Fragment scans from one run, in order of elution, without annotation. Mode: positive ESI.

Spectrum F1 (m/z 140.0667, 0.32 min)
140.0641 Th / 89; 124.0506 Th / 11; 96.0781 Th / 100; 82.0505 Th / 71;
74.0939 Th / 66; 53.0027 Th / 32

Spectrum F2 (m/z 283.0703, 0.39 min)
268.0807 Th / 9; 266.1189 Th / 6; 248.1120 Th / 5; 220.0623 Th / 32;
219.0589 Th / 100; 212.1065 Th / 6; 196.0823 Th / 6; 194.0348 Th / 7;
192.0338 Th / 36; 176.1264 Th / 5; 137.0437 Th / 6; 127.0255 Th / 2;
110.0616 Th / 13

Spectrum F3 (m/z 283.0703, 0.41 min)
266.1235 Th / 19; 253.0976 Th / 13; 251.7831 Th / 8; 237.0359 Th / 24;
220.0600 Th / 96; 219.0621 Th / 100; 210.9916 Th / 13; 206.0991 Th / 33;
169.0893 Th / 15; 166.0460 Th / 35

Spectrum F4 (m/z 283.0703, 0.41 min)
240.0900 Th / 18; 237.0451 Th / 16; 236.0515 Th / 14; 219.0580 Th / 98;
219.0290 Th / 18; 204.0457 Th / 22; 193.0600 Th / 22; 192.0404 Th / 31;
184.0450 Th / 17; 174.9807 Th / 20; 172.0879 Th / 14; 138.0440 Th / 19;
126.0091 Th / 32; 110.0574 Th / 100

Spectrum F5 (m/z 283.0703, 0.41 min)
253.0436 Th / 25; 218.0247 Th / 33; 180.1233 Th / 24; 135.9984 Th / 34;
134.0128 Th / 29; 123.9921 Th / 41; 120.0685 Th / 32; 110.0579 Th / 100;
108.0302 Th / 24; 103.0378 Th / 25; 93.0329 Th / 47; 86.9873 Th / 25;
83.0475 Th / 30; 82.0393 Th / 46

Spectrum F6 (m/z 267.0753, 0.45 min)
267.0728 Th / 100; 210.0466 Th / 4; 204.0759 Th / 4; 203.0814 Th / 27;
194.0903 Th / 12; 181.0314 Th / 5; 176.0471 Th / 4; 150.0551 Th / 6;
137.0671 Th / 5; 96.0816 Th / 3

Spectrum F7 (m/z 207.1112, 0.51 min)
207.1088 Th / 100; 192.0987 Th / 1; 180.9597 Th / 2; 177.0882 Th / 2;
176.0908 Th / 10; 175.0819 Th / 2; 169.0995 Th / 2; 125.9963 Th / 1;
121.0202 Th / 1; 96.9509 Th / 1; 86.0575 Th / 2

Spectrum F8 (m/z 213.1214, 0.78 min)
213.1194 Th / 68; 198.0880 Th / 41; 185.1030 Th / 58; 153.0248 Th / 59;
141.1085 Th / 38; 116.0220 Th / 29; 103.0297 Th / 35; 100.0502 Th / 39;
91.0283 Th / 100; 87.0206 Th / 47; 86.0335 Th / 61; 72.0564 Th / 75;
68.0277 Th / 49; 56.0356 Th / 54

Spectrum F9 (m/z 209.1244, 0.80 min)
193.0841 Th / 11; 192.0753 Th / 100; 167.0752 Th / 24; 166.0497 Th / 10;
165.0744 Th / 19; 164.8402 Th / 20; 164.0461 Th / 39; 153.0416 Th / 21;
149.0329 Th / 14; 142.0757 Th / 21; 141.0797 Th / 15; 126.9650 Th / 18;
113.0096 Th / 36; 84.0590 Th / 18

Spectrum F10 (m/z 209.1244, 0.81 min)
182.0564 Th / 25; 148.0312 Th / 22; 139.0994 Th / 25; 139.0105 Th / 48;
138.0361 Th / 23; 124.0522 Th / 31; 93.0192 Th / 34; 86.0374 Th / 24;
85.0055 Th / 100; 82.0415 Th / 33; 79.0297 Th / 32; 77.0157 Th / 36;
55.0340 Th / 26; 53.0185 Th / 51

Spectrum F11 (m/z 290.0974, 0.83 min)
276.1063 Th / 49; 273.1007 Th / 71; 272.0582 Th / 28; 264.0826 Th / 35;
256.1190 Th / 37; 226.0212 Th / 27; 217.0385 Th / 28; 197.0624 Th / 55;
190.0531 Th / 100; 167.0077 Th / 48; 165.0334 Th / 31; 147.0139 Th / 66;
139.0093 Th / 63; 113.0433 Th / 53

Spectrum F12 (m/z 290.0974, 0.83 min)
275.1174 Th / 44; 273.0138 Th / 21; 265.0237 Th / 19; 256.0949 Th / 20;
254.0476 Th / 18; 202.0556 Th / 54; 190.0541 Th / 100; 172.0419 Th / 21;
164.0631 Th / 23; 158.0260 Th / 27; 147.0952 Th / 41; 147.0384 Th / 26;
147.0181 Th / 43; 146.0317 Th / 27

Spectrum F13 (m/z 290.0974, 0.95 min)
272.0597 Th / 17; 261.1171 Th / 11; 231.1169 Th / 12; 215.0609 Th / 10;
202.0695 Th / 13; 191.0595 Th / 12; 190.0570 Th / 100; 178.0670 Th / 9;
172.0433 Th / 30; 162.9510 Th / 14; 159.0249 Th / 20; 151.0712 Th / 15;
133.0194 Th / 12; 70.0413 Th / 27

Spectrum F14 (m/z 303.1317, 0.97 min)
288.0655 Th / 14; 287.1005 Th / 13; 286.1000 Th / 35; 285.0996 Th / 100;
274.0921 Th / 5; 274.0505 Th / 6; 259.0815 Th / 15; 237.0834 Th / 5;
225.0798 Th / 11; 207.0987 Th / 11; 207.0687 Th / 11; 196.0639 Th / 5;
195.0675 Th / 41; 154.9932 Th / 12

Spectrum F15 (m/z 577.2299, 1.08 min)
577.2250 Th / 100; 545.2149 Th / 1; 525.9133 Th / 1; 475.1374 Th / 3;
449.1437 Th / 1; 334.0784 Th / 1; 333.0812 Th / 3; 332.0648 Th / 1;
319.3968 Th / 1; 319.0485 Th / 6; 300.1021 Th / 3; 267.1098 Th / 3;
220.0925 Th / 1; 89.0463 Th / 1

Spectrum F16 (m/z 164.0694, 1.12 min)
149.0371 Th / 55; 146.0511 Th / 100; 136.0673 Th / 78; 134.0535 Th / 26;
122.0501 Th / 35; 121.0458 Th / 62; 120.0366 Th / 26; 118.0568 Th / 28;
117.0477 Th / 18; 108.0392 Th / 42; 97.0180 Th / 17; 95.0301 Th / 25;
93.0508 Th / 21; 91.0463 Th / 33

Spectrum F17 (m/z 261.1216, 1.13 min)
246.1703 Th / 7; 243.1092 Th / 7; 233.1270 Th / 10; 217.0939 Th / 14;
187.1180 Th / 9; 170.0531 Th / 8; 169.0535 Th / 9; 124.0655 Th / 7;
120.0748 Th / 100; 114.0450 Th / 12; 106.0570 Th / 9; 86.0542 Th / 49;
85.0291 Th / 11; 77.0291 Th / 10

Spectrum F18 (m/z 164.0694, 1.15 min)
164.0669 Th / 100; 148.0786 Th / 5; 147.0448 Th / 1; 140.0436 Th / 18;
138.1192 Th / 3; 137.0943 Th / 8; 137.0702 Th / 9; 136.0687 Th / 20;
122.0941 Th / 6; 121.0533 Th / 2; 120.0372 Th / 6; 108.0783 Th / 6;
95.0784 Th / 7; 55.0143 Th / 6

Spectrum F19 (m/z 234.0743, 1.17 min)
234.0722 Th / 60; 217.0631 Th / 16; 216.0603 Th / 98; 199.0518 Th / 14;
198.0482 Th / 100; 174.0512 Th / 11; 163.0522 Th / 12; 162.0488 Th / 27;
148.0302 Th / 11; 138.0815 Th / 9; 132.0364 Th / 16; 121.0384 Th / 9;
103.0315 Th / 37; 85.0257 Th / 12

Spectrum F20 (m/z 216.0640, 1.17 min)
199.0625 Th / 7; 199.0484 Th / 12; 198.0476 Th / 100; 189.0747 Th / 5;
188.0894 Th / 5; 186.0102 Th / 6; 175.0470 Th / 5; 170.0530 Th / 30;
169.0455 Th / 5; 158.0550 Th / 7; 148.0301 Th / 9; 120.0347 Th / 5;
115.0509 Th / 6; 95.0099 Th / 8

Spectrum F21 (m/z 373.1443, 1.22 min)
360.0901 Th / 21; 340.1300 Th / 6; 314.0718 Th / 7; 313.0526 Th / 6;
270.0865 Th / 9; 269.0797 Th / 100; 257.0862 Th / 13; 256.0726 Th / 14;
250.1293 Th / 14; 216.0667 Th / 5; 213.0508 Th / 70; 183.0462 Th / 14;
160.0211 Th / 8; 109.0033 Th / 8

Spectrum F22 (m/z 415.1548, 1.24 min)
397.1092 Th / 10; 386.1060 Th / 5; 371.1561 Th / 6; 355.0979 Th / 16;
341.0796 Th / 11; 313.0797 Th / 11; 312.0821 Th / 11; 311.0756 Th / 100;
299.0759 Th / 16; 225.0370 Th / 43; 215.0367 Th / 7; 214.0397 Th / 15;
213.0384 Th / 93; 196.0244 Th / 7

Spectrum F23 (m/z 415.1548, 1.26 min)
251.1781 Th / 45; 251.0916 Th / 89; 248.1030 Th / 61; 239.0243 Th / 47;
227.0870 Th / 100; 212.1011 Th / 71; 207.0854 Th / 65; 172.0865 Th / 43;
159.0051 Th / 53; 153.0159 Th / 76; 98.0590 Th / 58; 95.0587 Th / 47;
69.0303 Th / 42; 57.0682 Th / 63

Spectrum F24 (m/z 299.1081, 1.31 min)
284.0490 Th / 26; 272.1442 Th / 28; 272.0686 Th / 28; 271.9943 Th / 16;
225.9754 Th / 19; 213.0342 Th / 100; 196.0316 Th / 12; 195.0240 Th / 18;
146.0563 Th / 15; 137.0305 Th / 19; 130.0495 Th / 17; 127.0063 Th / 15;
108.9961 Th / 12; 105.0389 Th / 22

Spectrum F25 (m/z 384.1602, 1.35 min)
301.0947 Th / 3; 300.0725 Th / 12; 299.0753 Th / 100; 281.0752 Th / 4;
280.0841 Th / 10; 257.0363 Th / 4; 243.0941 Th / 2; 238.9809 Th / 2;
214.0600 Th / 2; 213.0389 Th / 25; 197.0582 Th / 2; 196.0259 Th / 9;
195.0241 Th / 14; 194.0427 Th / 13

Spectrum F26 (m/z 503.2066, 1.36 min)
399.1440 Th / 34; 399.1220 Th / 70; 378.1446 Th / 47; 367.9453 Th / 49;
314.0953 Th / 41; 313.0891 Th / 83; 313.0270 Th / 50; 299.0715 Th / 39;
227.0504 Th / 89; 213.0335 Th / 100; 200.0361 Th / 32; 195.0262 Th / 70;
175.0043 Th / 31; 153.1007 Th / 38

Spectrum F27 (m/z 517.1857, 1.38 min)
414.1155 Th / 18; 413.1277 Th / 18; 413.1129 Th / 26; 327.0765 Th / 51;
299.0783 Th / 34; 281.0625 Th / 13; 241.0361 Th / 58; 223.0386 Th / 12;
213.0390 Th / 60; 195.0301 Th / 100; 156.0336 Th / 17; 154.9923 Th / 16;
136.9865 Th / 23; 96.9990 Th / 26

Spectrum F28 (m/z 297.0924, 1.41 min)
297.0939 Th / 100; 254.1727 Th / 6; 223.0761 Th / 6; 213.0796 Th / 13;
213.0644 Th / 11; 211.0564 Th / 18; 200.1428 Th / 4; 196.0625 Th / 5;
195.0598 Th / 17; 177.0726 Th / 7; 164.0627 Th / 5; 135.0481 Th / 7;
130.0646 Th / 26; 56.0499 Th / 5

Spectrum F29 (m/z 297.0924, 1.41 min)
297.0886 Th / 9; 229.0439 Th / 14; 213.0481 Th / 15; 211.0664 Th / 13;
197.0653 Th / 9; 196.0704 Th / 34; 182.0810 Th / 11; 170.0560 Th / 10;
168.0813 Th / 12; 159.0837 Th / 15; 152.0907 Th / 10; 130.0625 Th / 100;
125.0252 Th / 12; 120.0731 Th / 11

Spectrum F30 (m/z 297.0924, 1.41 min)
252.1656 Th / 6; 210.0918 Th / 6; 185.0756 Th / 8; 169.0724 Th / 7;
167.0129 Th / 8; 157.0744 Th / 6; 156.0705 Th / 6; 144.0770 Th / 12;
130.0646 Th / 100; 106.0595 Th / 8; 95.0114 Th / 10; 93.0663 Th / 9;
86.0939 Th / 10; 55.0145 Th / 10

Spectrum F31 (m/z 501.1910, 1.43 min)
397.1373 Th / 54; 323.1057 Th / 10; 311.1106 Th / 100; 300.1146 Th / 14;
299.1161 Th / 69; 281.0936 Th / 9; 251.0973 Th / 12; 225.0732 Th / 48;
214.0700 Th / 12; 213.0748 Th / 59; 198.1528 Th / 10; 197.0633 Th / 11;
195.0620 Th / 50; 99.0416 Th / 10

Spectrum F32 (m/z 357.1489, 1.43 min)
312.1659 Th / 33; 265.1292 Th / 28; 250.1392 Th / 53; 224.0745 Th / 53;
201.9425 Th / 26; 183.0706 Th / 28; 174.0993 Th / 44; 86.0942 Th / 38;
86.0563 Th / 43; 82.9973 Th / 28; 81.0313 Th / 100; 70.0396 Th / 27;
69.0335 Th / 75; 67.0512 Th / 58

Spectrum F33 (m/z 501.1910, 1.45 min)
501.1950 Th / 100; 484.1428 Th / 1; 441.1749 Th / 2; 397.1352 Th / 7;
332.1993 Th / 3; 312.1110 Th / 3; 311.1068 Th / 12; 300.1090 Th / 2;
299.1054 Th / 6; 254.0296 Th / 2; 225.0690 Th / 5; 214.0760 Th / 3;
213.0659 Th / 6; 159.0614 Th / 4

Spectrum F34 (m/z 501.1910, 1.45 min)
397.1452 Th / 19; 342.1714 Th / 24; 337.1416 Th / 27; 325.6761 Th / 15;
323.1083 Th / 15; 311.1090 Th / 100; 301.1104 Th / 20; 300.1031 Th / 19;
299.1063 Th / 40; 225.0699 Th / 95; 213.0729 Th / 61; 195.0598 Th / 86;
173.0948 Th / 20; 109.0215 Th / 17

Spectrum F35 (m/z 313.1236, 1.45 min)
313.1233 Th / 89; 297.1396 Th / 61; 271.1315 Th / 34; 254.1185 Th / 68;
227.0805 Th / 34; 216.0777 Th / 36; 213.0693 Th / 64; 209.0749 Th / 100;
195.1115 Th / 39; 150.9997 Th / 56; 124.0417 Th / 25; 121.0594 Th / 53;
121.0276 Th / 45; 83.0449 Th / 44

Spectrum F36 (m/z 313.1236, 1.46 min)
240.1168 Th / 29; 237.0617 Th / 44; 223.0823 Th / 49; 212.0850 Th / 32;
207.0744 Th / 57; 200.1388 Th / 59; 183.0844 Th / 46; 174.0929 Th / 83;
109.0140 Th / 40; 107.0834 Th / 31; 106.0603 Th / 61; 98.0552 Th / 43;
82.0244 Th / 100; 67.0510 Th / 62

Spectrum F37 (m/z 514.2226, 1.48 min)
514.2268 Th / 100; 410.1782 Th / 5; 386.1538 Th / 2; 385.1429 Th / 5;
325.1343 Th / 3; 324.1382 Th / 11; 299.1048 Th / 6; 281.0942 Th / 2;
239.1070 Th / 2; 238.1041 Th / 8; 213.0744 Th / 3; 195.0606 Th / 4;
152.0682 Th / 4; 62.0624 Th / 2

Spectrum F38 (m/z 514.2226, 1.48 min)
410.1746 Th / 18; 325.1370 Th / 29; 324.1400 Th / 38; 299.1039 Th / 35;
281.0976 Th / 28; 239.1022 Th / 17; 239.0875 Th / 17; 238.1046 Th / 100;
221.0717 Th / 9; 213.0700 Th / 22; 197.0651 Th / 9; 195.0604 Th / 33;
152.0645 Th / 38; 130.0835 Th / 9

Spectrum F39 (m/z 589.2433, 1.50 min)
585.6705 Th / 17; 486.1638 Th / 29; 485.1638 Th / 35; 466.1757 Th / 18;
400.1408 Th / 35; 399.1346 Th / 100; 330.1085 Th / 24; 281.0620 Th / 71;
227.0525 Th / 30; 213.0358 Th / 75; 195.0232 Th / 47; 89.0282 Th / 61

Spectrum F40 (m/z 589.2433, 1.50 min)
485.1961 Th / 34; 485.1578 Th / 54; 401.1308 Th / 25; 399.1267 Th / 48;
314.0921 Th / 24; 313.0875 Th / 83; 299.0778 Th / 100; 281.0601 Th / 79;
227.0468 Th / 76; 213.0358 Th / 87; 195.0292 Th / 38; 175.9945 Th / 23;
141.0149 Th / 26; 57.0411 Th / 22

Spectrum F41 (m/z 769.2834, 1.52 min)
769.2837 Th / 47; 409.1285 Th / 5; 408.1283 Th / 15; 407.1277 Th / 100;
385.1429 Th / 5

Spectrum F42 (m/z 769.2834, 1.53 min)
409.1262 Th / 5; 408.1343 Th / 11; 407.1259 Th / 85; 389.1059 Th / 6;
363.0963 Th / 5; 323.0952 Th / 5; 322.0913 Th / 21; 321.0923 Th / 100;
304.0838 Th / 3; 303.0757 Th / 11; 236.0557 Th / 6; 235.0546 Th / 41;
217.0470 Th / 7; 149.0184 Th / 26

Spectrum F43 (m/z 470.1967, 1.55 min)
470.1990 Th / 100; 387.1464 Th / 2; 386.1548 Th / 5; 385.1442 Th / 47;
367.1623 Th / 4; 366.1545 Th / 8; 300.1064 Th / 2; 299.1130 Th / 6;
282.0951 Th / 2; 281.1142 Th / 3; 281.0912 Th / 2; 280.1151 Th / 13;
195.0613 Th / 8; 194.0754 Th / 3

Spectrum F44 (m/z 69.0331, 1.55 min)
69.0322 Th / 100

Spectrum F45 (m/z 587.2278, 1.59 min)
483.1840 Th / 40; 398.1421 Th / 25; 397.1440 Th / 60; 385.1449 Th / 73;
337.1218 Th / 17; 312.1074 Th / 23; 311.1100 Th / 84; 299.1103 Th / 100;
281.0951 Th / 65; 251.0824 Th / 18; 225.0722 Th / 79; 213.0748 Th / 25;
195.0618 Th / 47; 89.0586 Th / 15

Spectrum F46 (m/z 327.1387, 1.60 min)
327.1369 Th / 98; 310.1487 Th / 6; 273.0905 Th / 7; 241.0999 Th / 6;
232.0426 Th / 7; 223.0934 Th / 45; 215.0830 Th / 6; 214.0755 Th / 45;
213.0742 Th / 100; 205.1185 Th / 11; 128.0340 Th / 10; 127.0339 Th / 28;
111.0321 Th / 9; 69.0314 Th / 6

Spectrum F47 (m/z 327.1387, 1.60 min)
272.0666 Th / 20; 212.1308 Th / 37; 181.0643 Th / 19; 121.0669 Th / 46;
104.0619 Th / 38; 89.0353 Th / 32; 85.0197 Th / 21; 83.0827 Th / 15;
81.0711 Th / 28; 79.0537 Th / 40; 73.0493 Th / 53; 72.9337 Th / 21;
69.0677 Th / 36; 69.0311 Th / 100

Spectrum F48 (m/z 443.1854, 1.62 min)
443.1874 Th / 100; 426.3328 Th / 3; 385.1442 Th / 4; 340.1470 Th / 4;
339.1376 Th / 26; 300.1046 Th / 4; 299.1070 Th / 17; 266.9902 Th / 4;
253.1005 Th / 25; 245.0704 Th / 4; 213.0695 Th / 13; 195.0552 Th / 9;
185.1354 Th / 4; 184.0497 Th / 3

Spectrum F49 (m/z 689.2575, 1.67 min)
689.2618 Th / 100; 630.2451 Th / 4; 600.2628 Th / 1; 573.2328 Th / 1;
558.2026 Th / 4; 499.1540 Th / 3; 471.1890 Th / 2; 413.1488 Th / 1;
385.1477 Th / 2; 361.1241 Th / 3; 242.2756 Th / 3

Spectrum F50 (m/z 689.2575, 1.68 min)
689.2503 Th / 88; 558.2277 Th / 23; 499.1682 Th / 31; 471.1775 Th / 26;
414.1536 Th / 30; 386.1441 Th / 41; 367.1278 Th / 40; 327.0953 Th / 39;
281.0926 Th / 100; 242.2780 Th / 23; 241.0661 Th / 38; 228.0523 Th / 22;
195.0563 Th / 37; 57.0696 Th / 28

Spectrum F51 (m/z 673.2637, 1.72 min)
673.2674 Th / 85; 569.2168 Th / 43; 483.1845 Th / 27; 471.1832 Th / 46;
397.1439 Th / 100; 386.1492 Th / 24; 385.1454 Th / 57; 367.1361 Th / 21;
311.1060 Th / 39; 299.1067 Th / 36; 281.0967 Th / 68; 225.0711 Th / 22;
213.0720 Th / 28; 195.0613 Th / 43

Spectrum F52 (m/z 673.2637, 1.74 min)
673.2661 Th / 100; 669.6182 Th / 1; 569.2375 Th / 1; 471.1721 Th / 5;
435.2961 Th / 2; 417.9680 Th / 1; 141.0880 Th / 1

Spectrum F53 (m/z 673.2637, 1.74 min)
673.2685 Th / 77; 570.2258 Th / 31; 569.2158 Th / 29; 483.1736 Th / 86;
471.1871 Th / 34; 398.1451 Th / 33; 397.1422 Th / 80; 385.1447 Th / 51;
367.1430 Th / 22; 311.1062 Th / 48; 281.0955 Th / 100; 225.0735 Th / 25;
195.0562 Th / 49; 57.0676 Th / 23

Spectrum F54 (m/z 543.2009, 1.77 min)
543.2007 Th / 100; 497.2054 Th / 5; 441.1884 Th / 2; 411.2901 Th / 1;
391.2020 Th / 13; 356.1671 Th / 3; 356.1130 Th / 1; 353.1269 Th / 5;
351.3381 Th / 1; 183.1022 Th / 4; 154.0799 Th / 1

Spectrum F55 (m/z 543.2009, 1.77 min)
543.1991 Th / 100; 527.1724 Th / 5; 527.1005 Th / 6; 470.2289 Th / 6;
459.1613 Th / 8; 457.1635 Th / 5; 353.1209 Th / 16; 349.1268 Th / 5;
346.2632 Th / 5; 299.1096 Th / 14; 267.0773 Th / 19; 163.0812 Th / 11;
154.0773 Th / 6; 83.0825 Th / 11

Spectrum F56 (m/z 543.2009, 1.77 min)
543.1985 Th / 38; 439.1470 Th / 31; 367.1283 Th / 20; 354.1223 Th / 43;
299.0995 Th / 57; 281.0929 Th / 100; 267.0821 Th / 42; 195.0644 Th / 31;
181.0442 Th / 34; 160.0697 Th / 33; 127.0333 Th / 21; 89.0569 Th / 50;
86.0919 Th / 25; 71.0532 Th / 25

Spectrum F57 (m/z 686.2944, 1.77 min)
583.2314 Th / 47; 497.1949 Th / 73; 471.1832 Th / 46; 411.1732 Th / 47;
411.1492 Th / 73; 367.1497 Th / 37; 325.1259 Th / 49; 299.1151 Th / 54;
281.0991 Th / 60; 239.0968 Th / 39; 238.1036 Th / 55; 213.0699 Th / 64;
195.0602 Th / 100; 140.0662 Th / 43

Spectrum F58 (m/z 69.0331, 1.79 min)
69.0290 Th / 100

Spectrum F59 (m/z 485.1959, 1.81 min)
485.1921 Th / 100; 469.3325 Th / 13; 468.1972 Th / 11; 372.1973 Th / 6;
357.1756 Th / 6; 209.0704 Th / 10; 126.9775 Th / 25; 69.0255 Th / 38

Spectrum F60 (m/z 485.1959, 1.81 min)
485.1899 Th / 100; 469.1662 Th / 16; 401.0956 Th / 13; 400.1544 Th / 12;
386.1378 Th / 33; 385.1352 Th / 18; 382.1371 Th / 28; 355.2799 Th / 12;
299.1360 Th / 18; 295.1012 Th / 37; 281.0919 Th / 12; 169.0875 Th / 12;
157.1135 Th / 40; 89.0525 Th / 13

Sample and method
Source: Antarctic bacteria
Instrument: Agilent QTOF
Treatment: untreated control
Medium: YEME
Title: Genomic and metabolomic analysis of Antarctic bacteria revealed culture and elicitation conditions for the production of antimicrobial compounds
